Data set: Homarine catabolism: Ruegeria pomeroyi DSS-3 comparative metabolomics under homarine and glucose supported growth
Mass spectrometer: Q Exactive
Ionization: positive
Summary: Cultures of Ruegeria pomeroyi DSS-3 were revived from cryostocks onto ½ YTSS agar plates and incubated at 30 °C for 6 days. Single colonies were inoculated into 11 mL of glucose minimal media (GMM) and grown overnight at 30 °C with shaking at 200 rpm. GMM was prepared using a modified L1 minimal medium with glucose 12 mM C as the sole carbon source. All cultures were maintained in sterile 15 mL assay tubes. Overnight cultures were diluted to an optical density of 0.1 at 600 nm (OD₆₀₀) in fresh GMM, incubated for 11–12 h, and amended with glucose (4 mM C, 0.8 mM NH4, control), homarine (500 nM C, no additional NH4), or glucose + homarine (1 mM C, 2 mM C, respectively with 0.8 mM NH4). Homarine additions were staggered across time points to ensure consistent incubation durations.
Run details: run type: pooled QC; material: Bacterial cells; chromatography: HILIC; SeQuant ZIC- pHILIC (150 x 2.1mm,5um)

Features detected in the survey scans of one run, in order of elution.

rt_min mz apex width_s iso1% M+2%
0.10 210.058 1.5e5 4 - -
0.10 170.027 1.3e5 4 - -
0.10 113.060 9.5e4 4 - -
0.10 143.107 7.2e4 4 - -
0.10 245.095 3.9e4 5 - -
0.12 219.047 2.0e5 4 - -
0.12 140.082 2.0e5 5 - -
0.12 86.061 1.9e5 125 - -
0.12 100.040 1.8e5 4 - -
0.12 96.056 1.8e5 3 - -
0.12 167.093 1.7e5 4 - -
0.12 100.087 1.5e5 4 - -
0.12 97.065 1.4e5 5 - -
0.12 111.067 1.4e5 4 - -
0.12 115.076 1.3e5 5 - -
0.12 115.050 1.3e5 5 - -
0.12 125.082 1.3e5 5 - -
0.12 138.066 1.2e5 5 - -
0.12 69.045 1.1e5 6 - -
0.12 102.055 1.1e5 4 - -
0.12 154.061 8.9e4 4 - -
0.12 97.040 8.4e4 5 - -
0.12 95.086 8.1e4 4 - -
0.12 138.969 8.1e4 5 - -
0.12 113.035 7.9e4 3 - -
0.12 101.035 7.7e4 5 - -
0.12 81.071 6.6e4 3 - -
0.12 109.102 6.3e4 4 - -
0.12 83.086 5.9e4 5 - -
0.12 128.046 5.8e4 4 - -
0.12 114.030 5.5e4 5 - -
0.12 130.098 5.4e4 5 - -
0.12 127.050 5.0e4 5 - -
0.12 70.041 4.8e4 3 - -
0.12 168.077 3.9e4 5 - -
0.12 108.045 3.2e4 9 - -
0.12 90.056 3.1e4 17 - -
0.12 226.950 2.0e4 7 - -
0.14 110.072 2.2e5 4 - -
0.14 111.056 2.2e5 8 - -
0.14 127.087 1.8e5 5 - -
0.14 344.316 1.6e5 5 - -
0.14 87.092 1.6e5 5 - -
0.14 143.154 1.6e5 5 - -
0.14 116.107 1.5e5 4 - -
0.14 168.069 1.2e5 5 - -
0.14 145.170 1.1e5 7 - -
0.14 115.123 1.1e5 5 - -
0.14 316.285 1.1e5 5 - -
0.14 153.077 1.1e5 8 - -
0.14 115.087 1.1e5 6 - -
0.14 143.082 1.0e5 5 - -
0.14 122.071 9.5e4 6 - -
0.14 154.097 9.5e4 5 - -
0.14 139.087 9.4e4 5 - -
0.14 117.066 9.2e4 9 - -
0.14 142.098 9.1e4 5 - -
0.14 89.071 8.9e4 9 - -
0.14 141.102 8.9e4 5 - -
0.14 152.082 8.7e4 5 - -
0.14 132.102 8.5e4 6 - -
0.14 113.046 8.5e4 18 - -
0.14 138.103 8.4e4 5 - -
0.14 109.076 8.1e4 17 - -
0.14 168.113 7.9e4 5 - -
0.14 136.087 7.8e4 5 - -
0.14 127.062 7.6e4 13 - -
0.14 141.066 7.5e4 6 - -
0.14 116.071 7.3e4 5 - -
0.14 103.087 7.2e4 7 - -
0.14 110.060 7.1e4 4 - -
0.14 166.098 7.1e4 5 - -
0.14 162.076 7.0e4 6 - -
0.14 155.082 6.9e4 4 - -
0.14 128.071 6.9e4 4 - -
0.14 151.098 6.8e4 5 - -
0.14 360.311 6.7e4 5 - -
0.14 181.108 6.6e4 7 - -
0.14 157.097 6.6e4 5 - -
0.14 131.082 6.5e4 6 - -
0.14 103.051 6.5e4 5 - -
0.14 146.092 6.4e4 5 - -
0.14 129.102 6.2e4 6 - -
0.14 170.093 6.1e4 5 - -
0.14 96.045 5.8e4 5 - -
0.14 156.113 5.8e4 5 - -
0.14 299.258 5.6e4 5 - -
0.14 332.280 5.5e4 5 - -
0.14 169.108 5.3e4 6 - -
0.14 108.056 5.2e4 4 - -
0.14 160.097 5.1e4 8 - -
0.14 145.097 5.1e4 5 - -
0.14 156.077 5.1e4 6 - -
0.14 154.134 4.9e4 6 - -
0.14 297.243 4.8e4 5 - -
0.14 116.082 4.8e4 8 - -
0.14 144.077 4.7e4 8 - -
0.14 195.123 4.6e4 13 - -
0.14 153.066 4.6e4 4 - -
0.14 131.118 4.5e4 9 - -
